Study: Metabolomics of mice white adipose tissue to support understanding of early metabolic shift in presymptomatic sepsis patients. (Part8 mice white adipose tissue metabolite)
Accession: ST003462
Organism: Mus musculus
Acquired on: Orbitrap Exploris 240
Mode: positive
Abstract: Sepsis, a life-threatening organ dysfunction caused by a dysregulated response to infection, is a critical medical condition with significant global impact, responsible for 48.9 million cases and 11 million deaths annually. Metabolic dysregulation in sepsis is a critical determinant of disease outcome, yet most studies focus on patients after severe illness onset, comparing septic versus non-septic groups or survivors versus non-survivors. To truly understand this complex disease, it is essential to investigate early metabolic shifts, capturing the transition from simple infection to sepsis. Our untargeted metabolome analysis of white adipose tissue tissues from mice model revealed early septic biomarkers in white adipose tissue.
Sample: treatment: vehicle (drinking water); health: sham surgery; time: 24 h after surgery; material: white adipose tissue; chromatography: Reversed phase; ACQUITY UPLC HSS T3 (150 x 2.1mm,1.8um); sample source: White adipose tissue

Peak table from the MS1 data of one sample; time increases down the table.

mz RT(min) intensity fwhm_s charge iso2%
193.970 10.99 8.7e4 63 - -
114.055 10.99 7.2e4 5 - -
579.361 10.99 6.7e4 7 - -
85.101 11.00 8.9e4 79 - -
327.078 11.00 8.5e4 189 - -
564.359 11.00 7.4e4 5 - -
225.185 11.00 5.6e4 3 - -
732.547 11.01 3.6e5 5 1 -
686.439 11.01 1.5e5 123 - -
288.290 11.01 6.8e4 7 - -
369.384 11.01 6.1e4 6 - -
507.319 11.03 6.5e5 6 2 -
540.411 11.03 1.8e5 7 - -
470.351 11.03 9.9e4 8 - -
461.363 11.03 9.5e4 20 - -
315.134 11.03 7.5e4 26 - -
402.358 11.03 7.3e4 10 - -
103.050 11.03 6.7e4 4 - -
653.406 11.03 6.6e4 5 - -
688.521 11.04 4.9e5 5 1 -
255.232 11.04 3.7e5 7 - -
584.473 11.04 2.3e5 6 1 -
237.221 11.04 1.7e5 6 - -
664.427 11.04 1.6e5 4 - -
115.039 11.04 1.4e5 20 - -
231.232 11.04 9.7e4 3 - -
277.215 11.04 8.9e4 5 - -
249.206 11.04 8.9e4 205 - -
258.214 11.04 7.8e4 12 - -
237.185 11.04 7.6e4 21 - -
337.272 11.04 6.7e4 6 - -
246.243 11.05 6.9e4 6 - -
702.537 11.05 6.1e4 7 - -
632.278 11.05 6.1e4 5 - -
952.578 11.06 2.5e5 6 1 -
477.301 11.06 8.3e4 10 - -
448.337 11.06 6.9e4 7 - -
532.710 11.06 6.3e4 5 - -
153.127 11.06 5.7e4 5 - -
485.306 11.07 3.8e5 6 1 -
496.385 11.07 1.9e5 5 - -
98.079 11.07 9.0e4 36 - -
300.290 11.07 6.3e4 9 - -
181.987 11.07 5.6e4 18 - -
439.380 11.08 7.1e4 5 - -
114.066 11.08 6.8e4 18 - -
377.326 11.08 6.4e4 4 - -
143.070 11.08 6.1e4 4 - -
70.073 11.08 5.8e4 9 - -
415.211 11.08 5.6e4 7 - -
672.490 11.09 1.4e5 11 - -
522.355 11.09 1.2e5 5 - -
286.274 11.09 1.0e5 8 - -
152.969 11.09 7.1e4 3 - -
908.552 11.10 3.2e5 6 1 -
463.293 11.10 1.5e5 6 - -
708.456 11.10 1.4e5 5 - -
557.348 11.10 9.2e4 25 - -
496.340 11.10 8.0e4 3 - -
491.309 11.10 7.7e4 7 - -
199.126 11.10 7.0e4 10 - -
285.298 11.10 6.9e4 9 - -
187.096 11.10 6.5e4 7 - -
429.240 11.11 1.7e5 11 - -
452.358 11.11 1.1e5 13 - -
700.263 11.11 1.1e5 97 - -
628.500 11.11 1.1e5 5 - -
426.324 11.11 7.7e4 5 - -
514.377 11.11 6.9e4 3 - -
89.964 11.11 6.1e4 11 - -
215.126 11.11 6.0e4 7 - -
71.086 11.12 2.7e5 18 - -
312.362 11.12 1.9e5 11 - -
150.027 11.12 1.2e5 72 - -
543.842 11.12 9.3e4 14 - -
352.321 11.12 9.3e4 7 - -
113.132 11.12 8.2e4 7 - -
243.195 11.12 7.5e4 11 - -
528.768 11.12 6.8e4 9 - -
106.086 11.12 6.7e4 9 - -
358.368 11.13 1.9e5 5 - -
167.034 11.13 8.6e4 7 - -
269.211 11.13 8.0e4 100 - -
135.117 11.13 7.8e4 10 - -
864.526 11.15 4.0e5 6 1 17
144.983 11.15 8.1e4 18 - -
300.290 11.15 7.7e4 5 - -
601.374 11.15 6.6e4 10 - -
521.773 11.16 8.0e4 6 - -
579.362 11.16 7.5e4 9 - -
503.799 11.16 6.9e4 10 - -
629.466 11.16 6.4e4 3 - -
206.988 11.17 6.4e4 11 - -
683.293 11.18 6.5e5 103 - -
820.499 11.18 4.6e5 6 1 -
297.240 11.18 1.9e5 5 - -
422.327 11.18 1.0e5 11 - -
323.916 11.18 8.3e4 63 - -
213.160 11.18 8.3e4 105 - -
253.143 11.18 7.3e4 16 - -
292.285 11.19 3.1e5 5 - -
777.232 11.19 9.7e4 10 - -
225.185 11.19 7.0e4 8 - -
288.290 11.19 6.0e4 7 - -
659.287 11.20 3.2e5 6 - -
637.305 11.20 2.7e5 5 1 -
675.261 11.20 1.3e5 5 - -
407.337 11.20 1.2e5 4 - -
746.562 11.20 1.2e5 8 - -
315.134 11.20 7.7e4 40 - -
306.300 11.20 7.6e4 5 - -
157.083 11.20 7.5e4 6 - -
653.407 11.20 7.5e4 5 - -
415.211 11.20 7.3e4 36 - -
760.464 11.20 7.3e4 5 - -
512.316 11.21 1.5e5 5 - -
325.199 11.21 9.7e4 107 - -
776.473 11.22 4.3e5 5 1 18
776.232 11.22 8.1e4 15 - -
434.852 11.22 6.4e4 12 - -
193.159 11.22 6.0e4 16 - -
148.097 11.22 6.0e4 6 - -
336.311 11.23 6.2e5 5 1 -
513.322 11.23 1.3e5 34 - -
341.266 11.23 9.1e4 3 - -
492.364 11.24 8.8e4 10 - -
469.295 11.24 8.6e4 16 - -
446.801 11.24 6.8e4 24 - -
541.414 11.24 6.6e4 3 - -
377.326 11.24 6.0e4 6 - -
287.269 11.26 8.6e4 3 - -
144.983 11.26 6.0e4 3 - -
411.319 11.27 1.0e5 4 - -
88.022 11.27 6.9e4 11 - -
196.126 11.27 6.7e4 5 - -
135.102 11.27 6.0e4 7 - -
732.447 11.28 3.5e5 7 1 -
470.350 11.28 1.1e5 9 - -
309.240 11.28 1.1e5 8 - -
433.332 11.28 8.7e4 3 - -
183.174 11.28 6.8e4 9 - -
206.988 11.28 6.7e4 5 - -
199.126 11.28 6.0e4 7 - -
269.247 11.29 4.0e5 7 1 -
557.347 11.29 1.2e5 12 - -
237.221 11.29 9.6e4 18 - -
571.461 11.29 7.7e4 4 - -
619.527 11.29 6.3e4 8 - -
237.185 11.29 6.2e4 21 - -
121.954 11.29 5.4e4 7 - -
556.342 11.30 1.5e5 5 - -
177.956 11.30 6.8e4 15 - -
688.421 11.31 3.1e5 6 1 -
315.253 11.31 1.0e5 13 - -
253.180 11.31 8.5e4 10 - -
103.050 11.31 7.5e4 13 - -
527.435 11.31 6.3e4 3 - -
518.813 11.31 5.7e4 3 - -
601.373 11.32 1.3e5 9 - -
263.237 11.32 6.5e4 8 - -
280.263 11.33 2.2e5 5 - -
600.368 11.33 1.7e5 6 - -
478.368 11.33 7.7e4 8 - -
175.036 11.33 6.7e4 7 - -
287.149 11.33 6.6e4 7 - -
361.222 11.33 6.1e4 8 - -
644.395 11.34 2.4e5 6 1 -
349.237 11.34 1.8e5 5 - -
426.324 11.34 1.5e5 7 - -
448.336 11.34 9.8e4 8 - -
258.214 11.34 7.6e4 12 - -
579.361 11.34 6.2e4 8 - -
452.395 11.34 5.9e4 8 - -
543.842 11.36 9.2e4 16 - -
125.032 11.36 9.1e4 29 - -
113.096 11.36 7.5e4 38 - -
207.159 11.36 6.5e4 3 - -
67.054 11.36 6.2e4 8 - -
190.988 11.36 6.0e4 5 - -
469.329 11.37 8.1e4 50 - -
285.298 11.37 7.1e4 11 - -
257.190 11.37 6.8e4 5 - -
289.274 11.38 2.2e5 16 - -
760.464 11.38 1.1e5 5 - -
404.311 11.38 8.1e4 6 - -
326.147 11.38 7.7e4 3 - -
331.889 11.38 6.5e4 5 - -
337.272 11.38 6.4e4 12 - -
144.102 11.38 6.1e4 5 - -
521.773 11.38 6.0e4 7 - -
287.269 11.38 5.9e4 5 - -
253.946 11.38 5.9e4 5 - -
746.563 11.40 2.9e5 9 1 -
790.589 11.40 1.4e5 10 1 -
184.133 11.40 7.3e4 5 - -
229.143 11.40 6.9e4 5 - -
359.243 11.40 6.2e4 10 - -
528.767 11.40 5.9e4 10 - -
492.364 11.41 8.5e4 12 - -
154.123 11.41 6.9e4 7 - -
